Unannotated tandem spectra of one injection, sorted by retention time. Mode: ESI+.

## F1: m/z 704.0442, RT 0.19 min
"Mass","I"
"582.021","4"
"602.026","12"
"603.021","5"
"622.025","8"
"644.011","100"
"645.004","6"
"646.020","4"
"685.976","5"

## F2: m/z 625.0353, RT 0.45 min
"Mass","I"
"477.989","4"
"540.006","12"
"622.028","100"
"623.031","18"

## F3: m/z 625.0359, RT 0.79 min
"Mass","I"
"477.991","5"
"540.006","13"
"558.016","4"
"622.029","100"
"623.032","19"

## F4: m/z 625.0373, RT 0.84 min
"Mass","I"
"477.989","5"
"540.006","12"
"558.016","4"
"622.029","100"
"623.032","18"

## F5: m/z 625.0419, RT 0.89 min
"Mass","I"
"477.990","5"
"540.007","13"
"622.029","100"
"623.032","19"

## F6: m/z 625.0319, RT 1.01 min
"Mass","I"
"477.990","5"
"540.007","12"
"558.018","4"
"622.029","100"
"623.033","19"

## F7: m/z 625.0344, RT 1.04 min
"Mass","I"
"477.989","4"
"540.006","12"
"622.028","100"
"623.032","19"

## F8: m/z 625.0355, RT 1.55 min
"Mass","I"
"477.990","4"
"540.007","12"
"622.029","100"
"623.032","19"

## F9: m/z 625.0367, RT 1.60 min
"Mass","I"
"477.990","5"
"540.006","12"
"558.017","4"
"622.028","100"
"623.031","19"

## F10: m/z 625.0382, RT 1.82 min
"Mass","I"
"477.989","5"
"540.006","12"
"622.029","100"
"623.032","20"

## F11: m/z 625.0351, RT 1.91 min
"Mass","I"
"477.989","4"
"540.007","12"
"558.017","4"
"622.029","100"
"623.032","17"

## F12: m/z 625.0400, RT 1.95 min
"Mass","I"
"477.990","5"
"540.007","12"
"622.029","100"
"623.032","18"

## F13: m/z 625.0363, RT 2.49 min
"Mass","I"
"477.990","5"
"540.006","12"
"558.019","4"
"622.029","100"
"623.031","18"

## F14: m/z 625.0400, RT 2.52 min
"Mass","I"
"477.989","5"
"540.006","12"
"622.029","100"
"623.032","19"

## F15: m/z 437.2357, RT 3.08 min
"Mass","I"
"307.147","3"
"437.236","100"

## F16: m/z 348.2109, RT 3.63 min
"Mass","I"
"84.082","12"
"128.109","8"
"184.169","100"
"185.172","11"
"191.060","4"

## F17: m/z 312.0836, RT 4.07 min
"Mass","I"
"92.049","19"
"97.065","6"
"108.045","35"
"154.057","7"
"156.011","33"
"156.078","100"
"157.080","8"
"173.058","7"
"218.023","13"
"245.105","11"

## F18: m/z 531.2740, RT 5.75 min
"Mass","I"
"119.086","100"
"120.089","11"
"133.065","15"
"135.081","5"
"263.128","9"

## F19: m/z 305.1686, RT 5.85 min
"Mass","I"
"163.033","9"
"164.041","93"
"165.048","100"
"166.051","12"
"167.043","6"
"305.168","51"

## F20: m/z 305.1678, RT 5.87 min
"Mass","I"
"163.034","5"
"164.040","91"
"165.047","100"
"166.050","12"
"305.167","28"

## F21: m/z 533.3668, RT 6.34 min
"Mass","I"
"121.065","3"
"123.042","5"
"137.059","4"
"197.078","8"
"251.120","4"
"477.296","5"
"499.276","19"
"533.366","100"

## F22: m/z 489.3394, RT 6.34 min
"Mass","I"
"137.057","4"
"209.078","7"
"277.089","6"
"279.089","3"
"487.189","14"
"489.340","100"

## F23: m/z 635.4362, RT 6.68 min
"Mass","I"
"181.082","6"
"192.021","5"
"234.991","5"
"369.200","6"
"633.387","20"
"635.436","100"

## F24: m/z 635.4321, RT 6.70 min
"Mass","I"
"223.097","5"
"633.385","7"
"635.435","100"

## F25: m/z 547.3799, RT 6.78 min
"Mass","I"
"161.101","5"
"209.096","7"
"491.274","28"
"492.278","8"
"547.383","100"

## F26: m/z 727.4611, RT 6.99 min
"Mass","I"
"123.044","6"
"137.057","4"
"139.075","4"
"351.156","4"
"727.461","100"

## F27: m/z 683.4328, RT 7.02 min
"Mass","I"
"80.948","2"
"123.043","3"
"165.094","3"
"193.083","3"
"393.227","2"
"681.400","3"
"683.434","100"

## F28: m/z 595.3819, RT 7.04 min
"Mass","I"
"181.084","2"
"197.078","2"
"251.124","2"
"323.138","2"
"327.141","2"
"335.179","2"
"421.224","1"
"509.270","2"
"595.381","100"

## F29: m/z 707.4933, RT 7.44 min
"Mass","I"
"184.077","5"
"385.183","6"
"401.229","6"
"707.494","100"

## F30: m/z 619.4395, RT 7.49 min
"Mass","I"
"331.954","11"
"393.972","26"
"413.976","12"
"415.975","13"
"455.988","15"
"475.995","22"
"477.990","38"
"540.006","100"
"558.016","35"
"619.438","27"

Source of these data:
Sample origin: Rhinoceros unicornis
Mass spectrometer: maXis
Preparation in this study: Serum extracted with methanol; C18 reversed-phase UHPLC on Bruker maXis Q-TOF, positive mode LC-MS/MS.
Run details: extract: methanol; material: serum; treatment: undigested
Dataset: SD Zoo - Rhino serum - 2020
